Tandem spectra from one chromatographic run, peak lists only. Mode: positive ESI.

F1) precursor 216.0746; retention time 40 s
68.061  8, 99.052  9, 118.040  5, 124.073  2, 131.044  6,
134.054  6, 143.071  14, 159.077  8, 170.070  5, 176.961  13,
185.045  2, 187.045  6, 198.067  23, 198.821  3, 199.850  2,
200.066  10, 202.102  9, 216.073  100

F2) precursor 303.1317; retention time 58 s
61.016  3, 161.045  3, 167.042  3, 182.065  5, 195.078  79,
196.081  9, 207.077  5, 208.069  5, 221.087  3, 224.076  3,
285.106  100, 286.112  13

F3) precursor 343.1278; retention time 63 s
111.034  51, 149.059  100, 213.051  35, 215.044  30, 325.096  41

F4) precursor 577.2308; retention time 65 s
197.083  1, 267.109  1, 368.157  1, 462.104  1, 563.145  1,
577.225  100

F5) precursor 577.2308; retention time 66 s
349.094  100, 399.128  71, 447.764  40, 447.801  14, 573.913  74

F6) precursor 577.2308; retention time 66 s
247.082  38, 302.999  40, 339.153  60, 363.164  85, 376.060  52,
416.141  87, 447.165  38, 463.149  100, 516.112  41, 574.146  26

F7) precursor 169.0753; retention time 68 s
70.061  14, 72.075  5, 73.034  24, 73.086  36, 80.045  20,
85.036  54, 86.091  14, 94.022  14, 112.076  13, 113.031  9,
113.056  9, 114.039  70, 115.046  17, 124.072  27, 125.053  7,
125.105  34, 126.084  29, 126.122  100, 141.107  4, 143.115  13,
144.037  14, 144.070  6, 145.069  21, 152.076  10, 152.102  24

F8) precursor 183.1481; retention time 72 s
70.056  36, 87.041  4, 96.071  10, 108.034  11, 108.070  15,
109.054  12, 113.099  8, 126.115  10, 127.075  9, 130.043  6,
138.119  64, 139.119  26, 151.075  5, 155.083  4, 155.145  100,
156.145  18, 157.054  9, 157.144  16, 158.081  8, 168.037  4

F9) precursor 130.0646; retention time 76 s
55.007  39, 58.057  68, 59.067  67, 61.003  28, 61.976  25,
72.073  27, 73.023  33, 77.031  86, 79.046  23, 85.021  28,
103.044  100, 104.054  36, 105.060  27, 116.057  24, 128.036  45

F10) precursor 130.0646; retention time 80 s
51.017  6, 58.058  14, 59.064  27, 73.021  27, 77.032  51,
78.035  30, 97.956  3, 103.047  100, 104.055  40, 117.050  17,
128.044  24

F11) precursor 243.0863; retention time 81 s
70.057  100, 86.091  20, 98.062  26, 105.062  62, 120.072  38,
133.055  84, 145.069  44, 172.079  68, 188.031  22, 198.052  88,
199.037  51, 203.017  26, 203.067  65, 216.068  40, 226.049  36,
228.018  18

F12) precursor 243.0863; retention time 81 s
70.059  48, 72.073  13, 73.022  13, 93.033  17, 95.065  12,
105.033  21, 105.065  6, 120.071  29, 121.054  21, 125.015  12,
130.063  10, 147.070  13, 148.015  18, 148.099  10, 151.079  7,
154.066  14, 172.076  72, 175.031  9, 196.072  4, 198.057  100,
199.063  11, 199.084  7, 199.115  10, 200.073  26, 200.091  18,
203.052  4, 203.105  10, 204.043  7, 216.154  7, 217.118  11,
226.079  3, 243.082  79

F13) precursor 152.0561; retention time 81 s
68.042  75, 70.061  35, 71.063  57, 82.061  46, 84.043  16,
94.999  100, 96.008  24, 96.070  14, 98.039  48, 113.065  53,
123.061  42, 125.068  50, 127.046  61, 129.066  66, 137.065  34,
138.009  35

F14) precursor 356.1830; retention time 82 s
111.017  7, 139.012  11, 179.805  5, 225.131  4, 226.017  3,
235.063  10, 240.063  5, 242.094  6, 267.078  4, 294.057  14,
294.091  17, 295.095  7, 300.028  5, 303.055  5, 310.095  8,
313.128  9, 325.111  100, 326.068  5, 326.114  6, 327.116  20,
328.094  7, 329.055  11, 338.119  11, 339.128  9, 340.077  5

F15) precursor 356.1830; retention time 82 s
55.033  39, 84.055  38, 98.069  27, 110.032  31, 124.044  20,
128.076  25, 130.037  23, 143.058  22, 144.051  33, 153.023  46,
163.017  24, 172.044  33, 198.057  59, 209.063  31, 219.045  27,
220.058  28, 223.074  31, 233.069  27, 234.995  19, 236.051  27,
239.089  20, 264.048  44, 267.073  21, 279.074  83, 280.078  48,
281.041  23, 284.080  35, 288.057  24, 293.091  38, 294.092  41,
295.068  100, 295.108  23, 296.064  22, 297.088  35, 313.081  33,
316.105  38

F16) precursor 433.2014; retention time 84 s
69.025  71, 72.033  61, 84.040  76, 84.073  82, 86.081  34,
88.009  33, 105.057  32, 109.015  44, 120.070  31, 126.074  74,
131.055  64, 150.052  47, 150.080  45, 153.040  65, 158.081  39,
160.023  52, 165.086  28, 172.117  50, 174.038  64, 179.025  72,
189.005  49, 192.094  74, 195.056  29, 198.089  39, 207.049  40,
212.069  56, 216.102  44, 258.047  35, 273.082  100, 274.089  41,
280.053  60, 283.049  31, 306.016  32, 329.136  42, 373.178  41,
394.164  39

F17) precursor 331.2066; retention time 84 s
65.031  52, 70.052  35, 85.090  38, 98.011  30, 103.045  99,
107.021  45, 120.032  39, 121.054  100, 124.061  85, 127.038  53,
130.051  34, 136.043  29, 140.056  38, 155.073  43, 159.066  67,
167.050  42, 168.071  31, 182.082  71, 184.062  33, 195.043  71,
197.043  61, 201.097  30, 208.155  27, 213.087  63, 215.147  32,
220.086  37, 227.104  63, 236.114  53, 242.023  38, 245.052  88,
253.086  43, 254.074  36, 269.065  55, 271.010  33, 285.148  60,
315.026  62

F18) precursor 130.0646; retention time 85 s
51.014  3, 59.064  7, 60.071  11, 73.020  8, 77.029  56,
78.032  14, 102.034  7, 103.044  100, 104.039  5, 104.052  5,
105.042  3, 128.035  8

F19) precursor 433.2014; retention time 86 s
70.054  6, 130.053  4, 162.044  4, 206.083  2, 207.079  1,
225.090  6, 230.068  4, 242.168  8, 273.083  18, 275.095  3,
291.069  11, 296.081  3, 300.167  2, 301.106  2, 303.186  2,
309.115  1, 315.083  2, 321.152  2, 329.144  4, 381.231  7,
397.070  2, 406.204  2, 407.258  4, 415.117  3, 416.144  3,
418.152  2, 433.197  100

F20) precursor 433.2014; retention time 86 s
55.047  43, 76.989  57, 99.034  25, 101.071  35, 109.067  50,
144.066  38, 145.073  17, 149.082  62, 167.053  42, 168.049  36,
194.070  39, 194.132  8, 200.064  11, 204.011  31, 206.078  50,
208.082  81, 215.005  46, 217.039  37, 222.050  53, 241.137  21,
246.069  31, 261.095  24, 268.075  16, 268.720  10, 273.081  100,
273.178  17, 274.094  88, 275.102  14, 289.111  9, 304.116  13,
313.109  43, 316.202  70, 329.152  12, 354.066  63, 377.100  32,
433.201  42

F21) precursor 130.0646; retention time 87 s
73.019  18, 86.089  100, 87.094  7, 103.044  47, 105.061  38,
115.046  11

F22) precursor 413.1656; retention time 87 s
55.011  33, 69.060  68, 96.073  43, 105.061  35, 107.042  58,
113.085  68, 114.080  34, 115.046  70, 124.038  72, 132.074  62,
145.025  52, 149.923  42, 153.051  51, 154.071  34, 165.062  31,
194.011  49, 195.062  69, 199.070  36, 203.071  87, 212.091  55,
214.038  39, 221.094  35, 222.094  57, 233.053  41, 237.091  50,
240.131  82, 241.080  34, 260.007  51, 286.131  56, 292.170  45,
295.074  60, 298.074  49, 300.047  47, 342.140  40, 370.137  100,
371.148  37

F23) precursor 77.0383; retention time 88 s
50.011  6, 51.015  100, 52.021  24, 53.030  10, 63.018  3

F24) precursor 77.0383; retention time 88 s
50.009  14, 51.017  100, 51.125  3, 53.032  16

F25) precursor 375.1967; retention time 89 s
69.063  19, 81.061  6, 91.043  9, 103.042  13, 107.038  7,
112.065  7, 121.068  8, 121.091  15, 124.933  12, 136.047  6,
136.065  6, 144.069  7, 146.073  14, 153.000  6, 157.022  7,
159.079  9, 167.095  12, 169.058  9, 172.078  17, 177.099  21,
198.055  31, 200.072  10, 212.063  7, 218.087  9, 241.091  9,
243.076  100, 244.080  18, 257.091  14, 258.117  12, 259.090  9,
262.150  14, 265.062  7, 281.078  12, 294.082  6, 314.086  9,
316.183  10

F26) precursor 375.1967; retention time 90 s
59.039  12, 89.031  14, 117.025  9, 117.062  21, 130.062  19,
143.008  24, 145.062  8, 146.072  8, 172.076  59, 173.081  27,
187.076  5, 198.053  32, 198.255  3, 214.086  10, 220.072  12,
243.075  100, 243.264  7, 244.079  9, 257.085  16, 261.080  6,
306.009  22

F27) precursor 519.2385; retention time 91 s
69.049  4, 155.043  8, 159.006  12, 160.005  17, 167.088  6,
169.022  11, 195.041  7, 207.097  19, 208.068  9, 209.080  22,
225.077  10, 226.169  15, 241.082  46, 242.081  14, 257.142  11,
263.070  8, 269.112  17, 273.033  4, 273.071  100, 274.071  18,
275.071  21, 301.104  43, 302.100  13, 319.086  8, 323.107  8,
325.092  15, 350.174  6, 355.147  4, 359.124  6, 387.139  52,
388.141  20, 389.142  29, 415.167  17, 416.171  7, 420.222  6,
503.192  4

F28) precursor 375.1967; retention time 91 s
72.061  100, 177.029  22, 216.078  8, 233.069  49, 243.057  31,
297.129  67, 319.989  15, 332.139  25, 348.139  24, 349.098  17,
357.172  16, 359.134  29, 361.222  52

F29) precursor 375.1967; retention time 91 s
69.052  10, 127.006  25, 138.108  9, 145.011  6, 151.048  12,
158.978  14, 176.078  9, 184.147  18, 188.986  7, 201.079  5,
211.068  24, 212.078  5, 236.066  10, 243.057  100, 244.065  12,
260.033  12, 261.022  4, 261.071  9, 265.069  15, 290.160  5,
294.097  4, 302.145  4, 303.066  10, 303.089  8, 307.096  17,
323.238  4, 329.161  15, 330.097  4, 331.156  12, 332.191  10,
335.141  11, 361.157  9

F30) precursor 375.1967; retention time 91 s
54.015  22, 69.050  15, 77.016  35, 84.025  26, 93.047  22,
95.063  11, 99.020  22, 110.036  11, 121.040  33, 146.032  14,
150.955  23, 152.050  36, 152.120  11, 169.077  15, 170.058  20,
172.057  14, 175.061  32, 198.042  42, 198.067  15, 199.050  19,
200.061  16, 202.062  14, 208.033  22, 210.048  13, 216.049  13,
223.056  24, 228.097  16, 230.100  11, 242.003  12, 243.060  100,
243.156  13, 244.068  53, 247.052  20, 256.009  10, 257.075  9,
287.071  17

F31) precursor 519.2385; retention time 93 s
135.076  6, 147.027  4, 159.005  6, 164.006  4, 177.034  8,
177.064  7, 183.083  4, 185.019  3, 195.038  5, 206.054  4,
241.082  5, 253.067  4, 269.116  20, 273.071  100, 274.070  14,
275.073  4, 294.099  5, 329.144  4, 355.143  5, 359.108  36,
360.112  7, 361.118  3, 415.168  42, 416.174  9, 466.150  5

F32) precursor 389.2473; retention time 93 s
55.039  100, 60.063  57, 69.054  45, 81.016  46, 95.027  29,
115.053  33, 118.022  45, 119.024  87, 119.064  28, 132.019  23,
135.022  56, 144.065  40, 150.100  32, 154.040  28, 157.050  45,
165.045  63, 165.134  44, 167.050  32, 173.073  24, 174.025  47,
177.065  28, 180.049  30, 187.072  55, 191.065  34, 199.023  27,
222.065  29, 233.062  41, 247.020  65, 275.082  27, 300.131  25,
317.041  27, 320.027  30, 330.155  46, 338.163  78, 364.147  23,
371.224  25

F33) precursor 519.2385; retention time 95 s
118.073  8, 269.120  2, 279.131  4, 316.110  4, 318.105  2,
339.153  3, 341.282  1, 356.263  3, 358.272  1, 360.127  4,
388.170  3, 390.142  3, 398.050  4, 415.188  4, 463.164  1,
480.990  3, 490.937  1, 503.311  4, 519.234  100

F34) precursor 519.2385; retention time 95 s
67.046  2, 112.070  5, 145.034  7, 167.056  2, 188.057  5,
195.972  2, 203.055  2, 209.121  5, 226.031  4, 263.111  9,
263.130  6, 264.127  1, 273.081  9, 274.100  4, 301.114  11,
305.227  7, 314.157  4, 345.101  7, 354.112  2, 357.098  1,
358.223  2, 360.164  3, 395.198  3, 400.135  2, 414.173  5,
415.174  6, 417.184  1, 501.160  2, 501.215  3, 501.266  2,
503.264  6, 503.288  1, 505.181  4, 519.231  100

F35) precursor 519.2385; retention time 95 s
111.035  21, 112.097  33, 122.049  49, 135.106  30, 136.065  25,
137.047  20, 142.962  30, 147.994  30, 154.098  31, 167.059  30,
183.088  41, 186.053  16, 210.095  26, 222.021  39, 244.100  13,
251.963  25, 269.120  21, 273.079  100, 281.068  22, 293.081  26,
313.051  11, 320.119  16, 324.184  10, 345.196  13, 353.041  13,
359.116  22, 362.135  12, 365.224  23, 377.118  10, 380.081  32,
417.940  10, 435.187  13, 459.167  16, 501.258  25, 501.287  17,
503.179  18

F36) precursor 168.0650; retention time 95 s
58.054  12, 69.060  85, 70.975  26, 73.017  54, 74.013  27,
85.996  67, 86.086  41, 96.071  68, 97.091  36, 98.057  100,
100.063  18, 101.050  21, 102.047  28, 107.076  10, 109.986  15,
111.037  27, 116.051  38, 123.033  35, 126.006  54, 126.042  26,
126.077  27, 135.042  9, 135.114  9, 140.144  7, 143.041  21,
154.061  9

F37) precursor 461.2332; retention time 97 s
297.159  1, 301.118  11, 302.120  2, 329.147  1, 330.155  1,
461.230  100

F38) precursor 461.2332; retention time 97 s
55.011  9, 95.076  6, 97.055  3, 99.038  4, 113.008  4,
125.086  5, 127.029  4, 132.996  11, 135.083  3, 145.034  9,
148.068  8, 152.045  9, 157.029  5, 159.019  4, 170.078  3,
183.095  6, 194.092  7, 195.090  4, 196.048  7, 203.072  4,
204.108  8, 211.068  3, 212.115  3, 213.103  6, 283.106  7,
295.109  4, 297.158  5, 301.118  100, 302.114  20, 303.137  4,
329.147  4, 329.167  3, 330.152  5, 382.129  5, 418.199  3,
432.092  3

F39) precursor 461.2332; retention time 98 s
86.117  23, 97.087  42, 98.083  7, 118.082  25, 130.083  18,
141.091  42, 183.122  12, 187.078  11, 268.104  17, 297.183  19,
301.148  100, 353.239  8

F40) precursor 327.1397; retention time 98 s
181.147  31, 195.081  61, 223.122  37, 241.134  41, 245.157  100,
284.085  66, 310.086  17, 313.163  41

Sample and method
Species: Antarctic bacteria
Instrument: Agilent QTOF
Study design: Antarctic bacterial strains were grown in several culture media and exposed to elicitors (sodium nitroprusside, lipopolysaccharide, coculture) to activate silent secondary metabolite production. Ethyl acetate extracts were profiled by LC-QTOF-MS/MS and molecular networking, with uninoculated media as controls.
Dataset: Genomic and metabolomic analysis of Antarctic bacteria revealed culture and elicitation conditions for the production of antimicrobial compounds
